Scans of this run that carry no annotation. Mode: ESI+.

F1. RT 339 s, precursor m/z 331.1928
strong (>30%): 91.053 313.184 329.274 331.195
medium (5-30%): 109.102 132.105 173.099 189.110 213.171 214.246 229.085 241.199 253.211 269.266 293.215 293.241 295.201 311.163 313.224 314.186 329.238 329.350

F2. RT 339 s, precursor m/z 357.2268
strong (>30%): 111.078 112.041 135.078 137.135 153.094 165.092 179.149 186.221 254.110 254.174 279.232 301.214 314.187 315.178 332.200 333.198 337.235 339.247 341.265 355.249 355.284 357.232

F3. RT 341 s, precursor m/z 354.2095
strong (>30%): 313.183 331.194
medium (5-30%): 91.053 159.010 259.219 295.174 314.186 315.181 332.196 333.194
weak (<5%): 97.097 107.084 119.086 131.086 137.140 167.110 171.011 185.028 193.035 313.269 317.214 337.250

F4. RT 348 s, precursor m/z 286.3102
strong (>30%): 286.311
medium (5-30%): 95.082 99.080 113.061 122.101 123.076 131.070 135.117 142.092 155.145 158.188 191.139 198.103 227.205 230.146 233.220 240.157 249.181 251.198 267.194 268.200 270.151

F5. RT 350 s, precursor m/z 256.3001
strong (>30%): 256.301
weak (<5%): 93.068 95.084 113.123 117.066 121.105 125.061 125.098 137.133 140.075 169.082 173.144 238.159 238.186 239.196 240.262

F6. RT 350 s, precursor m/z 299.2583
strong (>30%): 121.100 122.106 125.061 140.144 149.131 155.104 159.105 185.150 207.173 208.986 212.238 221.222 239.239 241.206 257.245 263.212 263.237 279.172 280.241 281.244 282.276 299.255

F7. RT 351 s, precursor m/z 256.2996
strong (>30%): 256.300
weak (<5%): 76.076 97.098 102.093 113.055 123.079 123.119 158.076 161.138 177.127 181.089 197.109 202.108 203.175 210.154 211.205 222.042 227.098 229.083 237.224 239.200 240.262

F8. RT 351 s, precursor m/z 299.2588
strong (>30%): 83.087 91.055 96.087 97.102 105.071 129.065 135.092 135.122 136.120 143.108 145.108 185.051 198.129 201.161 218.196 254.244 255.097 257.242 264.242 282.221 282.283 297.216

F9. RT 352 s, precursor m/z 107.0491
strong (>30%): 107.049
medium (5-30%): 91.055

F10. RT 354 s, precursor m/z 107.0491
strong (>30%): 107.048
weak (<5%): 92.203

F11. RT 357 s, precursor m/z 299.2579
strong (>30%): 131.083 151.116 257.247 263.207 263.234 281.247 299.255
medium (5-30%): 97.099 107.084 109.104 125.132 147.120 155.142 179.181 212.239 227.187 237.248 239.198 249.134 258.279 264.253 281.166

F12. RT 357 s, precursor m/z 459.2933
strong (>30%): 459.292
medium (5-30%): 95.083 113.097 123.085 133.100 137.098 139.115 148.083 167.108 181.132 185.195 199.150 227.179 273.130 301.216 360.687 425.259 439.279 441.218 443.306 443.359 445.320

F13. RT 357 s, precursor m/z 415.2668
strong (>30%): 415.267
medium (5-30%): 83.086 95.086 119.090 123.138 139.077 159.113 163.116 171.086 173.134 181.108 182.110 207.104 230.152 240.142 298.146 305.193 372.291 395.257 395.295 396.309 397.306

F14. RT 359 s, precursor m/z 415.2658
strong (>30%): 415.266
medium (5-30%): 99.053 106.035 111.083 127.074 133.105 137.061 148.124 149.062 181.129 187.146 207.101 217.158 217.194 245.149 265.136 272.128 277.120 333.251 333.277 370.306 372.298

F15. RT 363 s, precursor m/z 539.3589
strong (>30%): 127.079 147.122 151.113 159.085 169.087 208.133 209.147 257.044 287.201 301.674 309.210 327.200 332.170 337.182 342.173 343.222 361.268 378.256 485.323 503.335 520.335 536.331

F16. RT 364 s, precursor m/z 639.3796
strong (>30%): 101.059 304.302 313.184 327.199 345.207 561.396 637.372
medium (5-30%): 137.101 161.129 183.104 193.162 217.139 227.126 305.308 311.201 314.185 331.189 346.213 433.249 455.273 624.391 639.387

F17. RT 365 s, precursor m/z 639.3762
strong (>30%): 185.026 305.301 313.182 327.197 328.201 331.195 345.207
medium (5-30%): 101.059 133.085 161.059 161.094 171.101 172.089 265.173 296.187 304.300 314.183 455.318 458.345 561.396 637.382 639.385

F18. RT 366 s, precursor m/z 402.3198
strong (>30%): 116.150 133.085 144.068 151.097 201.117 249.162 297.301 320.287 384.308 402.317
medium (5-30%): 95.084 107.085 152.101 215.111 221.056 252.089 263.103 265.248 273.186 319.282 321.293 340.296

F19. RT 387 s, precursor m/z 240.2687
strong (>30%): 240.268
medium (5-30%): 91.059 95.084 97.102 124.118 126.094 137.099 139.075 154.942 158.081 162.955 165.071 165.094 199.172 205.191 211.214 212.212 223.211
weak (<5%): 119.084 123.112 187.216

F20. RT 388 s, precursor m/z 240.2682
strong (>30%): 240.268
medium (5-30%): 95.088 97.101 99.116 111.039 123.121 139.077 144.109 144.147 162.945 169.123 181.124 183.147 199.059 211.109 223.166
weak (<5%): 151.093 181.927 211.144

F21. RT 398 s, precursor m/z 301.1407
strong (>30%): 301.141
medium (5-30%): 81.070 91.055 95.086 97.066 98.101 109.103 111.041 137.134 147.122 151.113 153.129 171.151 179.152 213.192 219.216 223.116 237.218 263.243 265.251 283.263 299.348

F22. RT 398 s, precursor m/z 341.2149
strong (>30%): 91.055 101.059 113.134 149.130 159.010 185.031 213.064 326.273 341.214
medium (5-30%): 97.066 109.106 110.023 122.101 133.099 135.118 187.229 200.197 270.161 295.228 301.144 313.181 323.259

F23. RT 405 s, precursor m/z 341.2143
strong (>30%): 91.053 341.215
medium (5-30%): 85.098 95.084 107.090 109.099 131.088 132.086 145.106 153.170 159.014 161.011 169.162 171.008 177.021 183.136 185.028 189.160 199.037 265.254 275.272 323.259

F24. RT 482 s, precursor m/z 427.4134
strong (>30%): 427.414
weak (<5%): 95.101 109.120 121.092 135.141 137.157 153.120 155.127 157.129 161.165 191.214 203.216 239.224 263.223 267.322 393.416 407.423 408.427 411.429 424.446 425.362 425.412

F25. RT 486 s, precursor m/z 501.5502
strong (>30%): 227.207 245.222 313.381 483.533 499.531 501.549
medium (5-30%): 97.135 107.121 123.163 125.140 171.162 243.203 246.225 309.383 314.385 484.538 485.527 498.568
weak (<5%): 185.179 374.913 439.511 481.520

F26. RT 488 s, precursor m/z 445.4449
strong (>30%): 409.415 427.430 445.444
medium (5-30%): 95.102 111.136 123.102 123.140 133.124 135.140 147.145 155.112 161.159 175.159 191.145 231.174 259.248 267.258 287.258 301.265 425.418 428.435 443.405

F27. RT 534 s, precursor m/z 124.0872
strong (>30%): 124.087
medium (5-30%): 123.092 124.037
weak (<5%): 123.962

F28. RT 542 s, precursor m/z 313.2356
strong (>30%): 313.235
medium (5-30%): 150.142 225.101 311.150
weak (<5%): 93.069 201.120 209.115 247.092 254.098 257.187 261.220 277.080 279.205 281.185 295.153 295.218 297.210 309.361 309.917 311.241

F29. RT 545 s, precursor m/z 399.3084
strong (>30%): 399.309
medium (5-30%): 107.082 147.088 379.313 397.288 397.323 397.386
weak (<5%): 109.102 111.119 115.081 120.080 131.088 161.138 187.145 204.191 230.097 241.184 277.295 279.165 281.122 282.096 299.154

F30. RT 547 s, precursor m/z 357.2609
strong (>30%): 357.261
medium (5-30%): 355.284
weak (<5%): 110.094 135.064 141.075 190.102 190.903 193.129 194.127 199.002 215.099 225.065 254.120 281.285 298.296 299.114 310.130 319.144 321.200 323.181 355.180 355.424

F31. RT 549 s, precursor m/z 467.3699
strong (>30%): 467.370
medium (5-30%): 429.371 465.374
weak (<5%): 95.047 111.114 177.095 182.115 199.025 201.128 220.223 239.163 240.154 241.196 267.153 310.305 316.174 329.242 393.210 411.363 431.442 451.367 465.800

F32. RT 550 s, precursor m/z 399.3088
strong (>30%): 399.309
medium (5-30%): 147.118 151.150 198.070 299.161 397.281 397.381
weak (<5%): 91.057 105.067 109.099 143.013 149.128 163.112 199.070 229.206 232.098 276.279 296.288 357.356 358.188 375.212 382.354

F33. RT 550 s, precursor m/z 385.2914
strong (>30%): 385.291
medium (5-30%): 117.049 177.011 233.162 287.039 311.312 383.207 383.327
weak (<5%): 97.062 111.039 249.040 295.235 298.125 300.050 321.200 338.341 363.073 370.168 381.461 383.274 383.463

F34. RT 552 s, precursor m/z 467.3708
strong (>30%): 429.374 467.370
medium (5-30%): 111.119 119.084 137.096 155.108 161.097 208.162 213.164 231.133 239.144 271.198 273.235 306.135 411.358 430.373 433.261 451.362 462.366 465.290 465.369 465.414

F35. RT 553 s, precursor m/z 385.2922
strong (>30%): 385.294
medium (5-30%): 109.101 147.115 172.096 277.212 296.966 303.144 311.298 327.142 329.220 367.223 367.336 369.259 383.307
weak (<5%): 256.168 266.101 274.192 295.238 338.342 367.202 383.194 383.444

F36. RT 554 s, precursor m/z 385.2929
strong (>30%): 385.293
medium (5-30%): 373.239 383.185 383.271 383.314
weak (<5%): 89.044 135.076 166.099 188.144 204.148 216.180 223.059 259.254 299.166 321.307 323.181 338.329 340.274 341.265 346.245 382.432 383.078

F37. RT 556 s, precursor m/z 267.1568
strong (>30%): 267.156
medium (5-30%): 87.042 136.050 158.962 170.081 172.095 186.113 194.079 249.143
weak (<5%): 101.061 102.109 109.099 125.071 166.119 172.156 173.097 208.100 221.044 221.157 250.246 251.127

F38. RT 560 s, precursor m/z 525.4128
strong (>30%): 522.595 525.412
medium (5-30%): 523.360 523.433 523.599
weak (<5%): 175.111 188.081 201.123 236.245 239.147 245.062 270.313 283.144 283.266 298.344 299.217 311.218 344.265 363.175 429.380 486.287 522.434

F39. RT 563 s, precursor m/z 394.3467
strong (>30%): 394.347
weak (<5%): 89.059 133.082 133.103 147.114 161.125 171.117 195.121 205.152 209.129 213.162 253.163 268.179 269.179 307.137 322.254 323.261 325.196 372.214 377.334 378.327 392.221

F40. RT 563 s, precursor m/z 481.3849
strong (>30%): 481.387
medium (5-30%): 123.116 133.087 191.071 242.120 254.097 302.186 407.193 439.308 441.159 463.414
weak (<5%): 139.084 155.103 240.089 252.136 269.299 328.286 447.419 460.320 479.389 479.442 479.711

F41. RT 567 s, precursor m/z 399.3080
strong (>30%): 399.308
weak (<5%): 87.044 107.088 139.152 165.093 173.097 174.993 187.085 189.092 208.210 215.138 254.094 296.281 299.157 313.240 331.153 331.178 359.185 365.243 380.308 397.323 397.420

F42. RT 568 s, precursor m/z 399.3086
strong (>30%): 399.309
medium (5-30%): 397.331
weak (<5%): 102.093 109.097 156.117 162.078 169.087 186.113 200.090 228.199 246.097 254.088 265.142 281.118 288.135 300.160 305.110 313.199 321.329 338.169 380.310 397.293

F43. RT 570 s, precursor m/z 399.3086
strong (>30%): 399.309
medium (5-30%): 129.095
weak (<5%): 163.148 163.997 165.127 172.096 173.123 183.176 224.052 243.065 265.094 265.149 280.259 284.261 344.184 345.166 356.242 365.236 381.298 383.323 397.285 397.337

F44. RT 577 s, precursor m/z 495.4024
strong (>30%): 495.401
medium (5-30%): 89.062 265.144 493.409
weak (<5%): 95.090 123.118 133.092 135.002 161.135 163.061 209.227 234.102 252.149 258.311 267.157 269.126 381.810 392.344 428.845 453.363 455.348 492.457

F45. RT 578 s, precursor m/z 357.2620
strong (>30%): 357.263
medium (5-30%): 355.284
weak (<5%): 95.086 121.100 125.074 131.088 169.103 183.136 245.153 253.129 255.876 262.025 268.299 273.150 288.936 289.142 291.232 301.903 339.234 355.151 355.239 355.338

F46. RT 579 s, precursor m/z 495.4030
strong (>30%): 495.404
medium (5-30%): 89.065 151.103 244.207 326.069 419.184 453.366 479.385 493.363 493.419
weak (<5%): 133.087 154.119 177.109 201.167 221.007 251.124 267.161 268.198 349.159 369.301 475.398 493.327

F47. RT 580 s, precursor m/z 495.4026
strong (>30%): 495.403
medium (5-30%): 112.070 140.061 157.100 163.079 252.134 263.126 266.108 267.156 268.106 270.070 270.317 280.866 330.246 407.346 408.788 452.358 454.361 455.357 478.380 493.312 493.422

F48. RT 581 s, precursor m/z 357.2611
strong (>30%): 357.261
medium (5-30%): 355.282
weak (<5%): 98.103 177.042 181.097 184.975 187.101 191.032 195.221 202.111 221.054 231.100 253.119 272.161 290.950 298.170 317.219 323.185 338.344 341.232 354.929 355.380

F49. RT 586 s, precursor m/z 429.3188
strong (>30%): 429.320
medium (5-30%): 95.088 107.086 127.049 163.000 184.989 186.113 226.958 231.088 265.133 333.172 335.192 345.192 361.945 371.160 372.241 399.246 411.361 424.099 427.302 427.347 427.446

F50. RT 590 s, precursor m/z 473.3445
strong (>30%): 473.345
medium (5-30%): 135.120 222.104 226.131 235.201 239.120 254.097 287.117 294.221 315.190 319.286 419.253 428.359 431.277 433.348 455.344 470.399 471.232 471.329 471.359
weak (<5%): 321.122 469.813

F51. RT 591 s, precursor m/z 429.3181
strong (>30%): 429.317
medium (5-30%): 90.976 97.076 97.099 105.067 119.084 151.115 158.970 161.016 184.886 195.143 215.132 226.955 228.105 330.191 362.939 362.997 365.194 427.302 427.337
weak (<5%): 75.096 294.934

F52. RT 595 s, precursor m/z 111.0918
strong (>30%): 111.092
medium (5-30%): 79.000

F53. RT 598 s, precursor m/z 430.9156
strong (>30%): 429.320
medium (5-30%): 97.101 179.178 205.052 208.905 219.027 225.047 236.960 243.031 249.040 250.913 313.184 319.258 327.182 328.067 345.154 382.424 385.873 387.123 392.816 413.265 413.848

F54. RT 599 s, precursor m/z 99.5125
strong (>30%): 87.003 88.004 97.010
medium (5-30%): 77.999 79.000 79.016 79.998 89.002 90.006 96.009 98.006
weak (<5%): 74.939 81.939 82.997 83.998

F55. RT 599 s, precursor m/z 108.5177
strong (>30%): 87.004 98.014
medium (5-30%): 74.936 78.001 81.998 82.993 86.006 89.008 96.008 97.007 99.060 99.921 99.948 105.014
weak (<5%): 81.933 98.098 99.990

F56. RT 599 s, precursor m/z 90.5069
strong (>30%): 79.017 87.004 88.003 88.023
medium (5-30%): 75.998 76.937 77.999 79.001 79.995 82.997 84.994 89.004

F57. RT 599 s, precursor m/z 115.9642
strong (>30%): 115.964
medium (5-30%): 74.937 77.941 90.955 92.015 93.002 97.967 97.990 98.060 98.961 108.964 113.960
weak (<5%): 98.024

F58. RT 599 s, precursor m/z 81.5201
strong (>30%): 79.018
medium (5-30%): 78.837 78.943 79.522 81.518
weak (<5%): 79.868

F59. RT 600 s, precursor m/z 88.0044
strong (>30%): 77.998 82.996 86.007 88.006
medium (5-30%): 76.934 78.997 79.016 83.998 85.006

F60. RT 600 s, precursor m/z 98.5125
strong (>30%): 87.004
medium (5-30%): 77.998 82.996 86.007 96.009 97.010
weak (<5%): 88.004 90.007

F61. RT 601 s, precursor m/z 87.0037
strong (>30%): 87.004
medium (5-30%): 76.998

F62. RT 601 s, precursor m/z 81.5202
strong (>30%): 79.018
medium (5-30%): 77.015

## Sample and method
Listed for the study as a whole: Homo sapiens, environmental samples
Instrument: maXis
Preparation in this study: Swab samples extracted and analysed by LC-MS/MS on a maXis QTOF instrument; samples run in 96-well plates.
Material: house floor surface
Data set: Amazon skin and environmental samples
Accession: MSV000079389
